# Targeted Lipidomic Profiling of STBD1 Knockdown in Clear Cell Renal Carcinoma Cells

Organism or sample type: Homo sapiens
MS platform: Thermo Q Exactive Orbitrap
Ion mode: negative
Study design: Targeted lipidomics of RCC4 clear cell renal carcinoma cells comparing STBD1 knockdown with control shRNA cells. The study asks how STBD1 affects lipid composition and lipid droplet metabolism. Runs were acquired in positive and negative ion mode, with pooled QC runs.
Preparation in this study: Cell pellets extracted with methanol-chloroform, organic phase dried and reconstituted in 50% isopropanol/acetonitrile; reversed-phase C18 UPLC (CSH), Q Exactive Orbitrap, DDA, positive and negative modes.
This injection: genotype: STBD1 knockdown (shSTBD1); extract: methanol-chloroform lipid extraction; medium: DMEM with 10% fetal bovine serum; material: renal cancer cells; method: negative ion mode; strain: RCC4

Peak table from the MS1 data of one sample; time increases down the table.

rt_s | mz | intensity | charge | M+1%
643 | 345.192 | 1.4e4 | - | -
644 | 958.554 | 1.3e5 | - | -
644 | 1104.557 | 1.2e5 | 1 | 59
644 | 866.652 | 7.7e4 | 1 | 51
644 | 916.577 | 6.7e4 | - | -
644 | 225.897 | 4.0e4 | - | -
644 | 1082.560 | 3.0e4 | - | -
644 | 1130.574 | 2.7e4 | 1 | 73
644 | 897.635 | 2.6e4 | - | -
644 | 1053.556 | 2.6e4 | - | -
644 | 297.207 | 2.3e4 | - | -
644 | 1162.516 | 2.1e4 | - | -
644 | 207.139 | 2.0e4 | - | -
646 | 678.529 | 1.5e5 | 1 | 37
646 | 724.520 | 1.2e5 | 1 | 64
646 | 564.536 | 1.1e5 | - | -
646 | 888.575 | 7.8e4 | 1 | 65
646 | 649.552 | 7.8e4 | - | -
646 | 644.463 | 7.5e4 | - | -
646 | 870.563 | 7.0e4 | 1 | 39
646 | 1026.541 | 6.5e4 | 1 | 58
646 | 646.461 | 6.2e4 | - | -
646 | 647.465 | 4.8e4 | - | -
646 | 1172.546 | 4.5e4 | 1 | 53
646 | 1094.529 | 3.9e4 | 1 | 79
646 | 248.810 | 2.4e4 | - | -
646 | 1265.982 | 2.3e4 | - | -
646 | 249.138 | 2.2e4 | - | -
646 | 279.857 | 1.9e4 | - | -
646 | 898.580 | 1.7e4 | - | -
648 | 316.948 | 9.7e4 | - | -
648 | 384.936 | 6.4e4 | - | -
648 | 306.919 | 2.6e4 | - | -
648 | 373.224 | 2.1e4 | - | -
648 | 225.149 | 1.9e4 | - | -
648 | 217.865 | 1.4e4 | - | -
649 | 786.528 | 1.7e5 | 1 | 53
649 | 1492.927 | 8.5e4 | 1 | 81
649 | 796.546 | 6.4e4 | - | -
649 | 778.600 | 5.2e4 | - | -
649 | 767.609 | 4.8e4 | - | -
649 | 872.600 | 3.4e4 | - | -
649 | 520.911 | 2.9e4 | - | -
649 | 362.941 | 2.2e4 | - | -
651 | 894.629 | 7.7e4 | - | -
651 | 688.529 | 4.9e4 | - | -
651 | 239.129 | 3.6e4 | - | -
651 | 931.629 | 3.3e4 | - | -
653 | 1534.898 | 1.7e5 | 1 | 99
653 | 868.611 | 1.7e5 | 1 | 54
653 | 820.549 | 1.6e5 | 1 | 54
653 | 1010.488 | 8.5e4 | - | -
653 | 754.619 | 7.0e4 | - | -
653 | 888.536 | 6.2e4 | - | -
653 | 421.227 | 5.2e4 | - | -
653 | 1600.151 | 4.1e4 | - | -
653 | 1602.884 | 4.0e4 | - | -
653 | 940.488 | 3.0e4 | - | -
653 | 952.628 | 2.3e4 | - | -
654 | 829.533 | 1.7e5 | 1 | 41
654 | 942.501 | 1.3e5 | 1 | 43
654 | 231.931 | 1.3e5 | - | -
654 | 884.639 | 1.2e5 | - | -
654 | 1289.846 | 1.2e5 | 1 | 42
654 | 1532.164 | 7.9e4 | 1 | 110
654 | 1498.122 | 5.8e4 | 1 | 107
654 | 889.478 | 4.9e4 | 1 | 63
654 | 652.543 | 4.7e4 | - | -
654 | 299.223 | 3.2e4 | - | -
654 | 662.574 | 3.2e4 | - | -
654 | 994.511 | 3.0e4 | - | -
654 | 886.645 | 2.6e4 | - | -
654 | 890.631 | 2.4e4 | - | -
654 | 257.819 | 1.8e4 | - | -
656 | 870.502 | 1.5e5 | 1 | 54
656 | 743.555 | 1.3e5 | - | -
656 | 906.547 | 1.2e5 | 1 | 38
656 | 1580.085 | 1.1e5 | 1 | 79
656 | 626.529 | 1.1e5 | - | -
656 | 782.532 | 1.1e5 | 1 | 40
656 | 844.481 | 9.7e4 | 1 | 58
656 | 842.530 | 9.5e4 | 1 | 46
656 | 1516.131 | 7.9e4 | - | -
656 | 831.662 | 7.8e4 | - | -
656 | 897.519 | 5.6e4 | 1 | 46
656 | 1003.470 | 4.9e4 | 1 | 86
656 | 653.548 | 4.9e4 | - | -
656 | 807.553 | 3.9e4 | 1 | 73
656 | 892.486 | 3.6e4 | - | -
656 | 858.536 | 3.6e4 | - | -
656 | 956.521 | 3.6e4 | - | -
656 | 1538.114 | 3.3e4 | 1 | 104
656 | 215.092 | 3.0e4 | - | -
656 | 927.525 | 2.8e4 | - | -
656 | 1648.077 | 2.8e4 | 1 | 101
656 | 359.208 | 2.6e4 | - | -
656 | 281.249 | 2.1e4 | - | -
656 | 758.567 | 2.0e4 | - | -
656 | 684.756 | 2.0e4 | - | -
656 | 327.218 | 1.9e4 | - | -
